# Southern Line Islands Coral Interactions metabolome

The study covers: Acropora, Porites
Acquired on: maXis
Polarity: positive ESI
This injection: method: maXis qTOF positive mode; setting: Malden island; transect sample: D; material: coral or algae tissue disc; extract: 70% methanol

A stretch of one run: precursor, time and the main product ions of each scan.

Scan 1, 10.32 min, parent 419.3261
weak, below 15%: 163.1455; 207.1618; 209.0956; 245.1258; 251.1930; 261.1706; 301.2146; 333.2444; 406.9543; 417.3817 | strong, above 15% of base peak: 158.9786; 417.2940; 417.3418; 419.3263

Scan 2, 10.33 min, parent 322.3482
weak, below 15%: 135.1326; 147.1424; 149.0706; 170.1807; 207.0886; 221.8803; 222.2155; 224.2288; 237.1424; 263.1817; 264.2710; 274.0344; 293.2159 | strong, above 15% of base peak: 322.3500

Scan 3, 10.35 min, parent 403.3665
strong, above 15% of base peak: 105.0779; 135.0192; 174.0427; 289.1774; 305.2421; 315.2053; 315.2618; 330.0992; 331.2440; 333.3219; 334.1619; 387.1800; 401.2718; 401.3537

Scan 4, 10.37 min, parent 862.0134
weak, below 15%: 174.9505; 226.9792; 293.2146; 318.3429; 380.9847; 384.4627; 409.2216; 456.9176; 725.4884; 799.6844; 801.6564; 859.6497 | strong, above 15% of base peak: 382.4565; 383.4578

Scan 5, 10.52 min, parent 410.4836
strong, above 15% of base peak: 68.0693; 158.1722; 161.1137; 167.0876; 177.1082; 191.0568; 209.0963; 212.1322; 235.1524; 310.2951; 338.3705; 351.2058; 408.3839; 408.4561

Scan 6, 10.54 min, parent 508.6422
strong, above 15% of base peak: 195.1273; 240.3018; 251.1545; 254.3129; 256.2890; 258.3080; 268.3290; 282.3460; 285.3307; 286.3345; 477.3400; 505.3940; 506.3248; 506.4001

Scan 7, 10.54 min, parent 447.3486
weak, below 15%: 103.0257; 177.1559; 251.1606; 261.1396; 273.1829; 319.2695; 345.2348; 405.2673 | strong, above 15% of base peak: 237.1772; 387.3436; 445.3224; 445.3770; 445.4169; 447.3469

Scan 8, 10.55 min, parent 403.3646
strong, above 15% of base peak: 186.1394; 191.1036; 193.1037; 263.1537; 273.0973; 273.1972; 301.2643; 313.2414; 335.2704; 342.1536; 342.8756; 343.2406; 401.2316; 403.3661

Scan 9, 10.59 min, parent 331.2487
strong, above 15% of base peak: 135.1304; 137.1463; 149.1487; 187.1373; 201.1942; 220.1592; 225.1399; 229.1326; 270.2174; 275.1939; 283.2997; 313.9578; 329.2415; 329.2921

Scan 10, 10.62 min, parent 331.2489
strong, above 15% of base peak: 107.0956; 115.0918; 123.1004; 133.0107; 173.1550; 176.1036; 184.1387; 189.1256; 236.8261; 237.0313; 240.2990; 289.1367; 329.1996; 329.2359

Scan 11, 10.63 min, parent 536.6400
strong, above 15% of base peak: 242.2738; 269.2881; 270.9598; 284.3331; 286.3497; 307.2324; 335.2963; 345.2797; 476.4598; 495.3371; 499.8682; 534.4064; 534.4443; 534.6415

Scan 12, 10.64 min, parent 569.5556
weak, below 15%: 187.1934; 298.3417; 459.5463; 509.3828; 527.4422; 567.4200 | strong, above 15% of base peak: 115.0923; 158.9866; 183.0903; 226.9833; 227.9840; 501.5414; 502.5461; 567.5603
